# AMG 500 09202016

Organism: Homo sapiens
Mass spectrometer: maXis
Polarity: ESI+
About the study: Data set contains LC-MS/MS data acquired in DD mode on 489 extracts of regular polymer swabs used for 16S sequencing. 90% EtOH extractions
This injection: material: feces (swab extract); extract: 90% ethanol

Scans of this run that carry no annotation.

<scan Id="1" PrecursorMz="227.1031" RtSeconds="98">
<mz_array>114.9704 118.0110 118.9420 128.9518 129.9818 131.9710 146.9608 169.9223 175.0250 179.9771 180.0238 181.9446 183.0765 193.0171 201.7585 202.9744 204.9670 205.0999 210.9249 213.9451 225.0651 227.1052</mz_array>
<intensity_array>120 134 127 116 105 98 243 109 182 116 236 174 316 131 138 185 421 207 113 149 124 999</intensity_array>
</scan>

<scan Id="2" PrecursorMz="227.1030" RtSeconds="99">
<mz_array>86.9876 95.0814 107.9459 118.9445 126.0424 128.9480 130.9569 135.9869 139.9902 145.9304 146.9590 152.9503 158.9922 163.0293 181.9485 184.9563 186.9555 204.9664 207.0557 209.1485 227.1033</mz_array>
<intensity_array>62 62 53 71 44 64 76 55 83 73 101 99 78 73 264 41 175 186 163 60 999</intensity_array>
</scan>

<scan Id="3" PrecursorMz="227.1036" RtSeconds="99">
<mz_array>109.0642 111.0429 116.9768 117.9332 118.9407 128.9489 131.9754 133.0222 134.9542 139.9841 145.9360 162.9909 183.1476 186.9530 198.0885 202.9778 205.0876 207.0503 211.9185 220.9955 222.0215 227.1016</mz_array>
<intensity_array>128 142 139 98 102 98 98 117 113 124 237 142 124 346 142 120 128 98 120 113 124 999</intensity_array>
</scan>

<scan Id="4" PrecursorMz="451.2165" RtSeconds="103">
<mz_array>141.0649 204.9447 221.0061 223.8548 269.1359 285.1111 295.9494 309.0401 312.8541 317.1536 341.2370 351.0820 379.9677 393.1689 393.2151 394.2305 419.7288 419.8071 427.8374 436.1902 449.2280 451.2136</mz_array>
<intensity_array>33 24 26 27 27 36 25 27 27 25 23 35 30 22 109 27 32 22 28 24 43 999</intensity_array>
</scan>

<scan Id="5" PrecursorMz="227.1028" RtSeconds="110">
<mz_array>89.9413 90.9448 121.1031 126.0433 136.9580 139.0225 139.0543 148.0563 153.9527 167.9182 179.9547 183.0353 185.1086 186.9525 191.1427 204.9716 207.0538 218.1013 225.0691 227.1030</mz_array>
<intensity_array>86 86 30 66 66 44 52 66 52 34 74 42 36 86 58 82 204 76 68 999</intensity_array>
</scan>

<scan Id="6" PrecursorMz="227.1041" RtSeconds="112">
<mz_array>90.9775 111.9893 113.9639 118.9415 118.9819 119.0081 137.0452 142.9647 145.0136 159.9768 161.9698 163.0228 163.9389 164.9374 168.9266 181.9491 183.0725 192.1410 202.9664 205.0910 216.1000 225.0551</mz_array>
<intensity_array>451 524 378 341 365 353 402 402 341 487 341 365 670 426 353 426 560 402 475 999 463 402</intensity_array>
</scan>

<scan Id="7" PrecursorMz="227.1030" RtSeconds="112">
<mz_array>85.0992 90.9477 100.9866 114.9672 117.9331 117.9787 134.9537 136.9503 145.9573 148.0522 158.9995 163.0029 168.9237 181.9548 186.9530 189.0476 202.9759 204.9714 205.0931 207.0535 214.0617 227.1051</mz_array>
<intensity_array>46 44 47 47 44 55 49 58 73 61 46 68 55 169 62 52 50 117 131 47 59 999</intensity_array>
</scan>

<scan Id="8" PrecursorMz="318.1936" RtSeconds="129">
<mz_array>80.0551 89.0540 102.0702 103.0536 132.0788 132.1029 133.0863 134.0582 149.0602 155.0984 157.1480 159.9680 164.1036 169.0846 177.9819 188.0704 243.0123 259.0380 260.9461 275.1427 284.0641 316.1584</mz_array>
<intensity_array>225 156 356 151 205 143 999 225 192 188 180 164 205 139 139 172 160 156 139 147 180 254</intensity_array>
</scan>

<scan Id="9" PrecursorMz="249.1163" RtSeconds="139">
<mz_array>120.0452 126.0452 133.9709 139.0537 145.0535 146.0174 148.0573 161.0646 163.0277 174.0723 181.0373 183.0767 189.0420 205.0920 207.0527 214.0967 216.0998 225.0653 227.1017 233.0714 235.0680 249.1171</mz_array>
<intensity_array>9 10 9 19 10 13 14 40 44 10 57 12 43 32 49 9 12 20 58 30 15 999</intensity_array>
</scan>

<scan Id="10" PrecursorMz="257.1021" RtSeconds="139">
<mz_array>132.9566 133.0151 134.9733 141.0428 142.9562 147.0356 150.9686 160.0453 160.9870 178.9986 180.1131 182.0600 189.0606 203.0167 204.0625 205.0165 205.0910 234.0963 235.0913 248.0343 249.0389 257.1041</mz_array>
<intensity_array>262 266 246 221 192 807 287 319 303 389 180 999 201 233 274 602 737 213 761 287 491 876</intensity_array>
</scan>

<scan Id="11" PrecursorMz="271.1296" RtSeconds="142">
<mz_array>89.0636 92.0107 100.9888 118.9988 126.0422 137.0136 145.0162 161.0637 163.0255 174.0674 175.8305 181.0350 194.0674 207.0525 208.0583 209.1908 218.1119 225.0660 233.0705 249.1174 251.0772 271.1297</mz_array>
<intensity_array>15 12 12 20 12 14 24 43 75 25 19 71 12 148 22 13 20 30 74 56 73 999</intensity_array>
</scan>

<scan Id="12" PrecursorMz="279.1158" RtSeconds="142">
<mz_array>89.0609 116.9626 138.0312 147.0372 160.0453 176.9890 177.9978 178.9973 182.0589 203.0706 204.0692 205.0149 213.9204 222.0119 223.0246 231.0272 235.0896 248.0331 249.0397 249.1151 256.1022 257.1046</mz_array>
<intensity_array>333 262 346 670 335 185 165 822 977 346 999 370 174 258 174 232 300 245 364 146 176 320</intensity_array>
</scan>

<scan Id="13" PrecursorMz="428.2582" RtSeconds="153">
<mz_array>80.0528 87.0424 89.0590 90.0610 102.0660 122.0641 124.0798 131.0681 133.0846 134.0886 142.0908 146.0939 155.0963 166.0901 168.1046 175.0933 177.1121 199.1261 210.1182 221.1398 277.0981 426.2207</mz_array>
<intensity_array>156 222 999 64 169 34 153 91 759 36 39 44 74 98 35 67 258 43 67 61 40 37</intensity_array>
</scan>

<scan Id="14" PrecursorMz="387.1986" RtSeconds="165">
<mz_array>86.0956 116.9867 129.0556 133.0997 145.0984 167.0714 200.1424 203.1273 208.1335 210.1873 215.0827 215.1233 259.0866 260.7377 291.1875 313.1828 322.6693 331.1767 367.2210 385.2444 385.3416 387.1971</mz_array>
<intensity_array>101 41 45 45 46 44 66 41 51 40 42 65 41 45 43 41 42 49 40 66 87 999</intensity_array>
</scan>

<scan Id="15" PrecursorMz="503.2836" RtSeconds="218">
<mz_array>91.0532 95.0813 105.0671 117.0701 118.0872 121.0985 129.0715 131.0831 132.0874 145.1037 171.1140 187.1474 189.1285 201.1626 257.1484 457.2712 458.1696 466.2741 484.2900 500.2418 501.3079 503.2816</mz_array>
<intensity_array>34 26 30 32 23 38 25 39 24 53 38 22 24 56 21 40 27 45 41 35 40 999</intensity_array>
</scan>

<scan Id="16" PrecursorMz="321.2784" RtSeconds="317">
<mz_array>79.0530 81.0327 81.0692 83.0846 87.0432 91.0538 93.0699 95.0839 97.0993 105.0685 107.0847 109.1003 113.0581 121.0999 123.1162 133.1007 135.1149 149.1326 161.1314 163.1479 303.2681 321.2791</mz_array>
<intensity_array>73 35 176 45 79 34 51 98 35 31 48 39 89 67 46 64 65 31 36 32 30 999</intensity_array>
</scan>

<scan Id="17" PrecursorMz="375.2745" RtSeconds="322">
<mz_array>95.0838 103.0410 255.2321 256.2356</mz_array>
<intensity_array>20 23 999 209</intensity_array>
</scan>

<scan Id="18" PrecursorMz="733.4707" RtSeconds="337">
<mz_array>89.0589 117.0920 119.0866 133.0836 166.1241 171.1316 177.1116 199.1745 283.2646 284.2685 363.1575 393.2104 451.2160 452.2240 477.2358 495.2473 675.4676 676.4665 729.5249 730.4540 733.4715</mz_array>
<intensity_array>11 9 6 12 5 5 8 8 25 31 6 6 37 8 14 12 47 28 5 5 999</intensity_array>
</scan>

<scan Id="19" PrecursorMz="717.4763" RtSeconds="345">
<mz_array>89.0583 171.1359 172.1411 199.1671 200.1728 264.2668 283.2633 309.2764 518.4893 545.3254 573.3572 713.5237 714.5342 715.4630 717.4758</mz_array>
<intensity_array>7 26 17 27 15 12 11 9 11 7 8 6 12 15 999</intensity_array>
</scan>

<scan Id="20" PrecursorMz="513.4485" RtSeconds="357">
<mz_array>89.0784 111.1403 133.1133 177.1481 217.1473 221.1819 231.1305 275.1673 311.3591 312.3658 455.4272 456.4376 469.4166 470.4154 511.4610 513.4481</mz_array>
<intensity_array>15 5 9 11 6 8 10 78 129 15 9 8 6 7 6 999</intensity_array>
</scan>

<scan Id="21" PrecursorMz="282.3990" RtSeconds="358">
<mz_array>81.1036 93.1104 95.1217 97.1048 100.1147 107.1309 109.1475 114.1380 123.1415 123.1656 130.1425 141.1886 142.1819 149.1950 154.1987 167.2157 221.1870 245.2689 251.2476</mz_array>
<intensity_array>366 889 500 646 999 402 719 573 341 560 256 329 256 658 426 366 219 280 158</intensity_array>
</scan>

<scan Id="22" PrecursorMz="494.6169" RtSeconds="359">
<mz_array>80.0894 81.1048 87.0805 89.0969 90.1015 95.1242 97.1093 102.1092 109.1456 124.1337 131.1216 133.1413 134.1466 146.1561 164.1724 175.1721 177.1882 195.2014 221.2345 239.2508 309.3141 477.5833</mz_array>
<intensity_array>78 34 86 999 69 137 27 73 113 153 37 820 96 45 25 46 283 24 31 63 40 125</intensity_array>
</scan>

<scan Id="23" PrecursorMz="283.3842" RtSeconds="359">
<mz_array>81.1023 83.0816 83.1187 95.1237 109.1500 129.1674 133.1374 135.1730 139.1697 149.1423 226.9067 265.2816</mz_array>
<intensity_array>536 724 999 507 811 405 463 840 391 376 507 637</intensity_array>
</scan>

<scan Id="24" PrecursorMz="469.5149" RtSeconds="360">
<mz_array>81.1049 87.0806 89.0973 95.1260 133.1374 149.1950 177.1854 187.1144 187.1390 231.1859 466.5141 469.5151</mz_array>
<intensity_array>7 9 34 17 8 6 13 6 6 6 8 999</intensity_array>
</scan>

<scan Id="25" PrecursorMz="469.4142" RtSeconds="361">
<mz_array>81.0846 85.1201 87.0624 89.0785 95.1051 107.1081 109.1211 117.1166 123.1422 124.1073 133.1141 137.1563 165.1983 177.1486 187.0927 227.2529 283.3202 289.3504 311.3609 467.4428 467.4845 469.4138</mz_array>
<intensity_array>9 7 9 34 10 7 8 7 11 7 40 7 8 11 7 9 10 13 182 9 7 999</intensity_array>
</scan>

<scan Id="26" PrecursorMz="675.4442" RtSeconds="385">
<mz_array>127.1109 171.1365 172.1403 199.1683 227.1997 228.2025 311.2975 363.1610 673.4490 675.4461</mz_array>
<intensity_array>29 999 68 286 894 77 24 26 754 772</intensity_array>
</scan>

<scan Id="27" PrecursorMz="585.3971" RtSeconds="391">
<mz_array>261.1294 275.1099 301.1252 311.2933 312.2992 319.1359 320.1400 527.3911 528.3946 541.3662 585.3972</mz_array>
<intensity_array>6 20 11 9 8 118 15 55 15 6 999</intensity_array>
</scan>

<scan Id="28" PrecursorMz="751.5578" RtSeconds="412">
<mz_array>199.1686 200.1716 227.1998 228.2031</mz_array>
<intensity_array>999 113 936 134</intensity_array>
</scan>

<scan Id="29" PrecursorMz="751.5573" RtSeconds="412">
<mz_array>171.1368 199.1684 200.1718 227.1998 228.2030 255.2300</mz_array>
<intensity_array>93 999 110 988 143 87</intensity_array>
</scan>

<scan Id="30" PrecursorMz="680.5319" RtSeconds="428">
<mz_array>171.1379 172.1421 199.1688 200.1722 227.2001 228.2044 255.2315 256.2348 457.2825 485.3161 513.3398 538.5240 539.5214 663.5056 680.5322</mz_array>
<intensity_array>825 66 945 109 981 169 999 138 23 26 26 119 27 22 713</intensity_array>
</scan>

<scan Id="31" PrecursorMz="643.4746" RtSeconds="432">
<mz_array>81.0681 133.1054 147.1131 161.1337 163.1447 177.1124 187.1291 227.1971 229.2092 233.1737 274.1411 339.3197 347.3141 347.3412 365.3420 389.3259 400.4040 467.3898 619.3956 640.4345 641.4622 643.4782</mz_array>
<intensity_array>15 13 15 16 17 22 19 39 16 13 19 19 21 15 18 13 13 16 13 38 164 999</intensity_array>
</scan>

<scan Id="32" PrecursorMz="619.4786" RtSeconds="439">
<mz_array>117.0926 171.1373 172.1414 199.1680 200.1733 227.2005 228.2007 255.2314 256.2357 431.1829 461.2358 533.2568 561.2814 593.2735</mz_array>
<intensity_array>21 891 53 198 27 126 55 999 151 23 35 24 41 26</intensity_array>
</scan>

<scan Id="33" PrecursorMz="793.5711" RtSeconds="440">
<mz_array>199.1688 227.1997 228.2038 255.2316</mz_array>
<intensity_array>39 999 113 39</intensity_array>
</scan>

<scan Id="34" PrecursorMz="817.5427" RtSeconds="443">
<mz_array>81.0697 108.9654 121.0994 123.1130 143.0862 147.1162 171.1378 172.1352 175.1304 190.7782 227.1991 255.2292 283.2623 311.2920 312.2998 313.2952 454.4534 574.3870 633.5098 645.4138 815.5474 817.5447</mz_array>
<intensity_array>18 15 17 18 16 16 138 13 24 13 97 25 122 470 80 13 16 19 25 14 526 999</intensity_array>
</scan>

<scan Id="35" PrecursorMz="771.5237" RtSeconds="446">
<mz_array>98.9839 227.1996 228.2060 255.2358 319.1367 363.1588 413.2561 457.2790 458.2742 487.3215 501.2983 517.3011 545.3311 546.3345 547.3381 571.3425 573.3560 599.3820 767.5586 768.5706 769.5513 771.5242</mz_array>
<intensity_array>16 57 16 8 15 11 15 23 7 8 13 10 127 40 10 21 11 6 19 22 14 999</intensity_array>
</scan>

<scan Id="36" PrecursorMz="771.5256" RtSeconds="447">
<mz_array>98.9860 117.0881 119.0884 199.1710 227.1994 228.2032 229.2082 267.1678 311.2967 363.1640 413.2467 457.2773 487.3332 517.2994 545.3331 546.3298 573.3585 601.3908 767.5699 768.5690 769.5559 771.5226</mz_array>
<intensity_array>7 10 8 10 44 15 9 6 6 10 13 15 7 13 70 26 6 6 17 21 14 999</intensity_array>
</scan>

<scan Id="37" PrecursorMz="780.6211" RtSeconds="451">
<mz_array>133.0855 171.1365 172.1411 199.1701 227.1995 228.2031 255.2308 283.2622 284.2654 311.2924 367.3553 368.3608 776.5248 780.6196</mz_array>
<intensity_array>23 112 15 52 494 62 42 101 17 15 72 14 14 999</intensity_array>
</scan>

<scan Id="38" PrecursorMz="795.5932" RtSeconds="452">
<mz_array>171.1382 199.1681 227.1998 228.2031 255.2308 283.2622</mz_array>
<intensity_array>22 140 999 149 114 28</intensity_array>
</scan>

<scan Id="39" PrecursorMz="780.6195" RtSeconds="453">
<mz_array>83.0876 103.0361 121.1019 133.0847 137.1312 143.1052 144.1092 171.1386 199.1678 227.1996 228.1801 228.2069 255.2338 283.2617 284.2614 311.2972 312.2953 339.2928 367.3572 368.3598 777.5652 780.6194</mz_array>
<intensity_array>28 26 28 26 26 200 35 158 27 659 24 46 113 117 39 210 47 34 309 82 47 999</intensity_array>
</scan>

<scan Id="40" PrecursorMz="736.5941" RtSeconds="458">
<mz_array>117.0898 143.1073 171.1371 172.1407 199.1712 227.1999 228.2045 255.2349 283.2615 284.2659 311.2907 359.2979 367.3561 368.3619 736.5948</mz_array>
<intensity_array>18 12 182 17 36 510 62 35 141 17 10 11 105 26 999</intensity_array>
</scan>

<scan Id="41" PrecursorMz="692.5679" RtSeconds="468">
<mz_array>115.1128 120.0783 135.1096 143.1066 156.0983 171.1379 172.1471 175.0694 199.1367 227.1999 228.2028 255.2196 268.2636 283.2608 292.2645 311.2957 312.2995 386.0847 535.5336 552.5300 553.5281 692.5636</mz_array>
<intensity_array>30 28 26 76 50 70 31 29 29 579 40 28 33 101 33 98 42 26 30 166 57 999</intensity_array>
</scan>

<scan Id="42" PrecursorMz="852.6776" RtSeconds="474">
<mz_array>117.0886 149.0204 171.1373 172.1398 199.1680 227.2006 228.2029 255.2329 256.2330 283.2609 284.2617 311.2939 312.2988 313.2982 359.2766 807.9955 852.6783</mz_array>
<intensity_array>16 13 453 32 26 326 31 364 46 42 11 538 75 13 11 22 999</intensity_array>
</scan>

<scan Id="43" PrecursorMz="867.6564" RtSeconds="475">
<mz_array>98.9831 171.1361 199.1689 227.2001 228.2031 255.2313 256.2354 283.2633 311.2940 359.2785</mz_array>
<intensity_array>56 51 128 999 153 885 154 84 65 20</intensity_array>
</scan>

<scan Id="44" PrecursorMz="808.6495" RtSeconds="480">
<mz_array>127.1129 171.1370 172.1413 199.1696 227.2000 228.2016 255.2316 256.2354 283.2633 311.2942 312.2973 313.3032 804.5515 808.6522</mz_array>
<intensity_array>12 556 53 39 325 50 289 55 31 520 106 14 11 999</intensity_array>
</scan>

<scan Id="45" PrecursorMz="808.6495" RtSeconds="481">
<mz_array>83.0866 95.0861 117.0911 171.1368 172.1408 173.1418 199.1672 227.1995 228.2030 229.2013 255.2308 256.2345 257.2322 283.2659 311.2926 312.2958 804.5479 805.5620 806.5722 808.6506</mz_array>
<intensity_array>8 6 9 223 31 7 22 243 25 5 239 36 8 18 207 45 10 7 5 999</intensity_array>
</scan>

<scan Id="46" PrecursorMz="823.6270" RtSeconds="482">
<mz_array>171.1383 199.1677 227.1997 228.2027 255.2308 256.2343 283.2612 311.2947</mz_array>
<intensity_array>29 89 932 125 999 157 80 35</intensity_array>
</scan>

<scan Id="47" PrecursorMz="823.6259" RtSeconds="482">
<mz_array>171.1344 175.1328 199.1682 200.1704 227.1996 228.2020 255.2309 256.2334 283.2617 284.2653 311.2911</mz_array>
<intensity_array>22 22 223 23 999 142 883 138 192 33 29</intensity_array>
</scan>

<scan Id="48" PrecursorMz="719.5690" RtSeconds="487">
<mz_array>227.2002 228.2036 255.2317 256.2352</mz_array>
<intensity_array>977 146 999 163</intensity_array>
</scan>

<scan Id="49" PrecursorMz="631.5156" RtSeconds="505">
<mz_array>199.1687 227.2002 228.2039 255.2314 256.2342 283.2627</mz_array>
<intensity_array>34 995 134 999 145 42</intensity_array>
</scan>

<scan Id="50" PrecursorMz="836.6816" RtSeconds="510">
<mz_array>171.1363 199.1677 227.1994 228.2025 255.2304 256.2311 257.2358 271.2280 283.2622 284.2662 309.2774 310.2842 311.2911 312.3024 339.3258 832.5900 833.5735 834.6613 836.6833</mz_array>
<intensity_array>10 10 175 22 111 12 5 6 185 30 25 8 23 7 16 9 7 20 999</intensity_array>
</scan>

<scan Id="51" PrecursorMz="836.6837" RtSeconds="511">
<mz_array>199.1715 227.1996 228.2023 255.2299 283.2617 284.2666 309.2784 310.2825 311.2908 339.3257 359.2827 832.5817 834.6680 836.6837</mz_array>
<intensity_array>13 468 69 113 153 27 263 53 11 11 10 10 127 999</intensity_array>
</scan>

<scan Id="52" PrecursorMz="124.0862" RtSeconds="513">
<mz_array>123.0868 123.9634 124.0864</mz_array>
<intensity_array>284 101 999</intensity_array>
</scan>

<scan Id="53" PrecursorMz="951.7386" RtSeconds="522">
<mz_array>107.0496 163.1120 205.1205 227.1999 228.2027 255.2317 256.2361 271.2288 283.2633 284.2674 311.2939 312.2967 359.2763 563.2276 619.2872 675.3527</mz_array>
<intensity_array>21 64 24 999 151 419 59 22 383 52 950 219 31 83 26 24</intensity_array>
</scan>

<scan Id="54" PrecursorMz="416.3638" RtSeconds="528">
<mz_array>122.0732 123.0807 135.0787 150.0668 151.0747 152.0788 161.0590 163.0750 164.0808 177.0907 191.1067 205.1205 416.3650</mz_array>
<intensity_array>49 74 29 127 978 85 23 24 21 89 147 41 999</intensity_array>
</scan>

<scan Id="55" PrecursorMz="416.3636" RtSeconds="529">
<mz_array>122.0719 123.0798 135.0789 137.0572 150.0668 151.0743 152.0800 164.0818 165.0903 177.0890 191.1054 192.1084 205.1203 416.3641</mz_array>
<intensity_array>29 55 19 16 86 631 74 23 14 63 121 14 41 999</intensity_array>
</scan>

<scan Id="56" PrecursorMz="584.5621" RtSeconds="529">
<mz_array>81.0684 95.0844 97.0996 157.0964 254.2830 255.2302 268.2678 268.2950 280.2968 282.2949 286.2722 298.3079 299.3112 316.3179 340.3186 548.5358 549.5385 566.5497 567.5537 568.5547 581.4893 584.5619</mz_array>
<intensity_array>87 86 60 41 52 79 73 101 262 50 46 506 80 94 43 183 70 999 329 128 41 766</intensity_array>
</scan>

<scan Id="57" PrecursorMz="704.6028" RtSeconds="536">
<mz_array>81.0682 111.1163 121.1036 133.0884 188.1053 199.1661 227.1992 228.2013 255.2307 283.2599 286.1354 309.2780 310.2786 311.2829 353.3099 425.2845 425.3184 701.4943 702.4954 702.5830 702.9877 704.6029</mz_array>
<intensity_array>25 32 27 32 63 35 999 192 34 150 38 721 202 55 26 41 24 24 155 155 113 720</intensity_array>
</scan>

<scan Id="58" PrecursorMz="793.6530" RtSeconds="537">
<mz_array>214.1312 227.1968 228.2048 255.2257 256.2322 283.2628 284.2716 309.2777 311.2966 312.2969 313.3065 339.3217 383.8198 449.4373 509.3801 541.3621 773.6122 791.5410 793.6518</mz_array>
<intensity_array>5 31 9 15 7 15 14 6 61 23 6 6 5 7 17 9 6 25 999</intensity_array>
</scan>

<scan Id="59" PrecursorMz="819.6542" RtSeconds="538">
<mz_array>227.1994 228.2015 255.2310 256.2341 283.2625 284.2662 285.2678 311.2939 312.2966</mz_array>
<intensity_array>255 48 958 158 999 189 24 251 54</intensity_array>
</scan>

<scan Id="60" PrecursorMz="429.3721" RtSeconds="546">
<mz_array>85.0997 121.0631 122.0723 136.0879 137.0950 149.0952 163.1115 164.0828 165.0904 166.0942 177.0898 191.1065 205.1215 219.1360 233.1517 247.1679 289.2152 411.3556 429.3729</mz_array>
<intensity_array>26 43 25 43 79 85 116 165 999 68 84 64 122 60 23 26 25 27 895</intensity_array>
</scan>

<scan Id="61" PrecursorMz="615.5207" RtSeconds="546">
<mz_array>95.0870 121.1028 133.0866 199.1674 227.1992 228.2022 255.2321 256.2345 283.2626 284.2637 311.2985 312.3058 613.3417</mz_array>
<intensity_array>25 20 35 75 926 151 372 101 999 95 81 22 43</intensity_array>
</scan>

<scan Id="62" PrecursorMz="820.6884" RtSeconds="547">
<mz_array>92.0573 119.0874 179.1390 226.8313 227.1933 228.1997 255.2309 256.2332 264.2718 280.2533 283.2379 283.2675 284.2674 309.2808 310.2818 311.2929 312.3062 656.6172 816.6359 817.5515 818.6735 820.6898</mz_array>
<intensity_array>36 16 13 14 64 16 272 61 16 14 16 78 14 127 19 112 18 60 29 15 73 999</intensity_array>
</scan>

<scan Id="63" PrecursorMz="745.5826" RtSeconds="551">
<mz_array>224.9883 238.9669 240.9816 241.9819 242.9863 243.9989 254.9665 254.9987 256.9774 257.0135 258.9940 270.9934 273.0098 274.9900 311.2958 325.0734 412.1849 423.1876 665.4879 677.4855 679.4919 745.5922</mz_array>
<intensity_array>278 300 999 308 154 142 437 903 436 288 385 261 191 316 195 246 135 193 159 500 217 562</intensity_array>
</scan>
